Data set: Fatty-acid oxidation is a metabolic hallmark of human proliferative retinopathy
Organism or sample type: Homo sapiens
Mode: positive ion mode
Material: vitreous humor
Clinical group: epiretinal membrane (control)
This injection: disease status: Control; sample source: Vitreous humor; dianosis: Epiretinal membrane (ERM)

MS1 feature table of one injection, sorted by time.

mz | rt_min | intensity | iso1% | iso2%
401.964 | 4.33 | 1.1e5 | - | -
286.103 | 4.33 | 8.9e4 | - | -
169.041 | 4.33 | 5.3e4 | - | -
177.112 | 4.34 | 6.4e4 | - | -
126.091 | 4.34 | 6.3e4 | - | -
127.075 | 4.34 | 6.2e4 | - | -
365.106 | 4.34 | 5.5e4 | - | -
191.018 | 4.34 | 4.6e4 | - | -
169.033 | 4.36 | 1.2e5 | - | -
215.095 | 4.36 | 7.1e4 | - | -
133.086 | 4.38 | 1.4e5 | - | -
294.906 | 4.38 | 5.9e4 | - | -
138.055 | 4.38 | 1.2e5 | - | -
147.011 | 4.38 | 6.3e4 | - | -
146.154 | 4.38 | 5.4e4 | - | -
217.107 | 4.39 | 5.0e5 | - | -
330.127 | 4.39 | 9.0e4 | - | -
77.039 | 4.41 | 7.4e4 | - | -
672.526 | 4.42 | 7.2e4 | - | -
200.143 | 4.42 | 7.1e4 | - | -
127.075 | 4.45 | 6.9e4 | - | -
357.706 | 4.46 | 5.7e4 | - | -
658.510 | 4.47 | 1.1e5 | - | -
114.066 | 4.47 | 8.1e4 | - | -
220.206 | 4.47 | 6.9e4 | - | -
102.066 | 4.49 | 6.0e5 | - | -
206.190 | 4.49 | 1.2e5 | - | -
162.112 | 4.49 | 8.6e4 | - | -
296.115 | 4.49 | 7.6e4 | - | -
644.495 | 4.49 | 7.2e4 | - | -
116.034 | 4.51 | 1.2e5 | - | -
77.039 | 4.51 | 8.2e4 | - | -
550.629 | 4.52 | 7.7e5 | 41 | 8
88.039 | 4.52 | 3.7e5 | - | -
214.084 | 4.52 | 1.8e5 | - | -
220.082 | 4.52 | 6.6e4 | - | -
522.598 | 4.52 | 2.2e5 | 38 | -
172.060 | 4.52 | 1.3e5 | - | -
199.083 | 4.52 | 1.0e5 | - | -
192.175 | 4.52 | 9.0e4 | - | -
171.088 | 4.52 | 5.8e4 | - | -
254.033 | 4.52 | 4.8e4 | - | -
588.478 | 4.53 | 8.5e4 | 42 | -
198.862 | 4.53 | 7.0e4 | - | -
254.824 | 4.53 | 6.2e4 | - | -
274.172 | 4.53 | 5.8e4 | - | -
190.071 | 4.54 | 2.3e5 | - | -
148.060 | 4.54 | 8.2e4 | - | -
494.566 | 4.54 | 7.2e4 | - | -
382.441 | 4.54 | 4.6e4 | - | -
199.168 | 4.55 | 1.6e5 | - | -
242.126 | 4.55 | 1.2e5 | - | -
186.136 | 4.55 | 6.3e4 | - | -
273.169 | 4.56 | 4.2e5 | - | -
245.174 | 4.56 | 1.3e5 | - | -
142.061 | 4.56 | 9.7e4 | - | -
255.158 | 4.56 | 4.9e4 | - | -
214.085 | 4.57 | 1.6e5 | - | -
194.126 | 4.57 | 6.9e4 | - | -
111.092 | 4.57 | 4.6e4 | - | -
151.168 | 4.58 | 1.4e5 | - | -
208.170 | 4.58 | 7.8e4 | - | -
399.251 | 4.59 | 1.7e5 | - | -
225.169 | 4.59 | 1.3e5 | - | -
130.162 | 4.59 | 1.1e5 | - | -
361.366 | 4.59 | 9.8e4 | - | -
256.821 | 4.59 | 8.1e4 | - | -
197.174 | 4.59 | 6.4e4 | - | -
532.416 | 4.59 | 5.1e4 | - | -
347.954 | 4.59 | 5.1e4 | - | -
258.818 | 4.59 | 4.8e4 | - | -
167.013 | 4.59 | 6.5e4 | - | -
196.865 | 4.59 | 6.2e4 | - | -
285.149 | 4.59 | 5.4e4 | - | -
121.040 | 4.60 | 5.3e4 | - | -
157.050 | 4.60 | 4.8e4 | - | -
144.982 | 4.61 | 8.0e5 | - | -
360.363 | 4.61 | 3.3e5 | - | -
326.378 | 4.61 | 3.2e5 | 23 | -
82.945 | 4.61 | 1.5e5 | - | -
655.316 | 4.61 | 1.3e5 | 40 | -
125.986 | 4.61 | 9.3e4 | - | -
376.267 | 4.62 | 3.4e5 | 28 | -
163.060 | 4.62 | 3.0e5 | - | -
198.011 | 4.62 | 4.9e4 | - | -
71.289 | 4.62 | 4.8e4 | - | -
298.347 | 4.63 | 4.7e5 | 19 | -
448.051 | 4.63 | 1.3e5 | - | -
286.157 | 4.63 | 1.2e5 | - | -
81.070 | 4.63 | 1.1e5 | - | -
499.057 | 4.63 | 6.5e4 | - | -
497.060 | 4.63 | 6.4e4 | - | -
138.137 | 4.63 | 5.5e4 | - | -
501.054 | 4.63 | 5.4e4 | - | -
248.092 | 4.64 | 2.6e5 | 16 | -
272.295 | 4.64 | 6.0e4 | - | -
151.123 | 4.64 | 5.6e4 | - | -
257.150 | 4.64 | 5.5e4 | - | -
414.019 | 4.64 | 4.8e4 | - | -
414.431 | 4.64 | 4.7e4 | - | -
99.080 | 4.65 | 7.2e5 | - | -
80.948 | 4.65 | 4.4e5 | - | -
270.316 | 4.65 | 2.5e5 | 25 | -
247.108 | 4.65 | 1.6e5 | - | -
129.066 | 4.65 | 1.5e5 | - | -
136.076 | 4.65 | 8.6e4 | - | -
137.107 | 4.65 | 7.5e4 | - | -
108.081 | 4.65 | 6.5e4 | - | -
220.206 | 4.65 | 6.4e4 | - | -
715.064 | 4.65 | 5.1e4 | - | -
138.907 | 4.65 | 4.6e4 | - | -
304.300 | 4.66 | 8.5e5 | 24 | -
75.100 | 4.66 | 9.6e4 | - | -
115.958 | 4.66 | 8.9e4 | - | -
286.310 | 4.66 | 6.1e4 | - | -
316.321 | 4.66 | 5.8e4 | - | -
272.259 | 4.66 | 5.5e4 | - | -
372.244 | 4.66 | 5.2e4 | - | -
320.204 | 4.66 | 3.6e5 | 21 | -
147.076 | 4.66 | 1.6e5 | - | -
122.096 | 4.66 | 1.2e5 | - | -
182.190 | 4.66 | 1.0e5 | - | -
168.066 | 4.66 | 1.0e5 | - | -
91.054 | 4.66 | 9.4e4 | - | -
702.537 | 4.66 | 8.2e4 | - | -
284.295 | 4.66 | 5.9e4 | - | -
116.053 | 4.66 | 4.8e4 | - | -
368.425 | 4.67 | 4.9e5 | 26 | -
258.279 | 4.67 | 2.4e5 | 19 | -
186.076 | 4.67 | 1.8e5 | - | -
284.331 | 4.67 | 1.4e5 | - | -
154.123 | 4.67 | 1.4e5 | - | -
244.264 | 4.67 | 1.2e5 | - | -
156.984 | 4.67 | 1.2e5 | - | -
192.175 | 4.67 | 1.2e5 | - | -
228.269 | 4.67 | 8.1e4 | - | -
286.274 | 4.67 | 7.7e4 | - | -
235.119 | 4.67 | 7.3e4 | - | -
132.102 | 4.67 | 7.3e4 | - | -
402.358 | 4.67 | 6.7e4 | - | -
98.096 | 4.67 | 5.6e4 | - | -
355.015 | 4.67 | 5.2e4 | - | -
349.123 | 4.67 | 5.1e4 | - | -
436.094 | 4.67 | 4.7e4 | - | -
230.248 | 4.68 | 7.9e5 | 14 | -
408.063 | 4.68 | 2.5e5 | - | -
242.284 | 4.68 | 2.5e5 | 17 | -
282.993 | 4.68 | 2.3e5 | - | -
116.071 | 4.68 | 2.2e5 | - | -
312.363 | 4.68 | 2.0e5 | 22 | -
271.146 | 4.68 | 1.7e5 | - | -
336.041 | 4.68 | 1.6e5 | - | -
340.394 | 4.68 | 8.2e4 | - | -
280.191 | 4.68 | 7.9e4 | - | -
430.389 | 4.68 | 7.9e4 | - | -
131.156 | 4.68 | 7.5e4 | - | -
171.102 | 4.68 | 6.7e4 | - | -
165.114 | 4.68 | 6.4e4 | - | -
295.048 | 4.68 | 6.1e4 | - | -
358.368 | 4.68 | 5.7e4 | - | -
158.981 | 4.68 | 5.6e4 | - | -
372.347 | 4.68 | 5.2e4 | - | -
214.253 | 4.69 | 2.7e5 | 18 | -
354.052 | 4.69 | 2.5e5 | - | -
288.290 | 4.69 | 2.0e5 | 23 | -
157.170 | 4.69 | 1.6e5 | - | -
200.237 | 4.69 | 1.2e5 | - | -
287.141 | 4.69 | 1.2e5 | - | -
256.264 | 4.69 | 1.2e5 | - | -
304.155 | 4.69 | 1.0e5 | - | -
355.709 | 4.69 | 9.4e4 | - | -
305.157 | 4.69 | 5.4e4 | - | -
70.065 | 4.69 | 5.3e4 | - | -
166.123 | 4.69 | 5.2e4 | - | -
150.055 | 4.69 | 5.1e4 | - | -
101.071 | 4.69 | 4.8e4 | - | -
358.228 | 4.69 | 4.6e4 | - | -
214.027 | 4.70 | 5.7e5 | 9 | 32
402.106 | 4.70 | 4.0e5 | - | -
99.044 | 4.70 | 2.0e5 | - | -
420.117 | 4.70 | 1.5e5 | - | -
251.047 | 4.70 | 1.4e5 | - | -
246.043 | 4.70 | 1.3e5 | - | -
277.038 | 4.70 | 1.3e5 | - | -
182.067 | 4.70 | 1.1e5 | - | -
349.059 | 4.70 | 1.1e5 | - | -
120.011 | 4.70 | 8.6e4 | - | -
277.074 | 4.70 | 8.1e4 | - | -
284.009 | 4.70 | 7.1e4 | - | -
178.159 | 4.70 | 6.7e4 | - | -
331.048 | 4.70 | 5.5e4 | - | -
198.043 | 4.71 | 9.5e5 | - | -
258.064 | 4.71 | 9.2e5 | 7 | -
109.028 | 4.71 | 9.0e5 | - | -
163.006 | 4.71 | 3.8e5 | - | -
120.995 | 4.71 | 3.3e5 | - | -
81.034 | 4.71 | 2.8e5 | - | -
175.006 | 4.71 | 2.6e5 | - | -
178.050 | 4.71 | 2.6e5 | - | -
229.881 | 4.71 | 2.5e5 | - | -
